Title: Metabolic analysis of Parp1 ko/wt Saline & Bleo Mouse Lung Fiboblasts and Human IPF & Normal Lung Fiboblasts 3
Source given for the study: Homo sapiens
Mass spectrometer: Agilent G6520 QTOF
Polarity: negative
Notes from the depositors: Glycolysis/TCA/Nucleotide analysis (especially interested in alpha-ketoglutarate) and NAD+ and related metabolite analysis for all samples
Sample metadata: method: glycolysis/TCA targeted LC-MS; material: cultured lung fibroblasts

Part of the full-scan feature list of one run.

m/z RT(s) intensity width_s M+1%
428.024 863 8.2e2 18 -
492.080 864 3.6e3 11 21
707.003 864 1.6e3 11 -
857.974 864 1.2e3 115 -
656.131 864 1.2e3 12 -
713.045 864 1.1e3 8 -
1063.021 864 8.5e2 33 -
671.463 865 2.9e3 51 -
634.152 865 1.3e3 9 28
882.067 865 8.7e2 7 -
229.050 865 8.4e2 16 -
536.045 866 2.7e3 11 -
705.079 866 2.2e3 11 -
683.097 866 1.2e3 12 -
727.059 867 1.5e3 10 -
896.064 867 1.0e3 4 -
336.058 867 8.5e2 12 -
279.232 869 8.6e2 70 -
544.052 870 2.0e3 14 27
184.001 870 1.0e3 29 -
643.431 870 9.2e2 27 -
171.102 870 9.2e2 54 -
171.135 870 8.8e2 34 -
522.066 870 8.1e2 9 -
719.094 871 2.7e3 15 32
375.016 872 2.8e3 20 -
646.452 872 1.9e3 31 -
506.096 872 1.8e3 17 -
697.111 872 9.5e2 14 -
959.516 873 1.3e3 83 -
121.032 873 7.8e2 26 -
910.106 874 1.0e3 17 -
147.157 874 7.8e2 10 -
353.036 875 3.5e3 17 -
169.030 875 3.1e3 25 -
959.996 875 2.6e3 23 -
691.978 875 1.5e3 11 -
339.061 875 1.1e3 13 -
566.031 875 1.0e3 19 -
1005.973 875 8.4e2 78 -
673.478 876 4.0e3 47 40
741.076 877 2.1e3 17 34
124.008 877 8.5e2 11 -
647.463 878 3.3e3 24 -
608.017 879 1.7e3 16 19
721.481 879 9.6e2 21 -
575.464 879 8.6e2 14 -
208.018 880 1.9e3 8 -
619.434 880 1.3e3 9 41
586.035 880 9.7e2 16 -
967.516 880 9.0e2 50 -
417.002 881 3.1e3 21 17
968.005 881 1.3e3 111 -
648.467 881 1.2e3 25 28
223.019 881 1.0e3 42 -
265.988 881 8.4e2 5 -
559.471 882 3.2e3 15 39
227.984 882 2.7e3 23 -
561.485 882 2.4e3 14 40
557.455 882 1.9e3 13 -
437.072 882 1.6e3 16 27
577.480 882 1.4e3 15 42
474.960 882 1.0e3 16 -
535.471 883 2.9e3 12 39
531.435 883 1.0e3 14 -
503.409 883 9.3e2 16 -
176.040 883 8.6e2 22 -
537.486 883 8.3e2 8 -
208.020 884 1.8e3 25 -
329.098 884 1.6e3 4 -
531.440 884 1.4e3 9 -
419.055 884 1.3e3 9 -
285.938 884 9.1e2 15 -
533.456 885 2.6e3 13 38
228.991 885 1.5e3 25 -
351.080 885 1.4e3 5 -
283.943 885 1.4e3 15 -
373.061 885 1.2e3 11 -
227.201 885 1.1e3 63 -
558.457 885 9.6e2 11 -
265.984 885 9.0e2 7 -
579.493 885 7.9e2 15 -
112.987 886 1.2e3 40 -
509.455 886 1.2e3 13 30
261.057 886 8.1e2 8 -
182.044 887 2.9e3 5 -
154.943 887 1.1e3 11 -
142.046 887 8.8e2 13 -
171.138 887 8.4e2 12 -
99.008 888 1.8e3 35 -
520.127 888 8.1e2 15 -
221.059 889 9.4e2 11 -
507.441 889 9.2e2 12 41
329.106 890 1.7e3 13 -
932.445 890 8.7e2 29 93
116.071 890 8.4e2 29 -
279.233 890 7.9e2 59 -
240.003 890 7.8e2 10 -
351.090 891 2.1e3 13 -
324.081 891 1.2e3 17 -
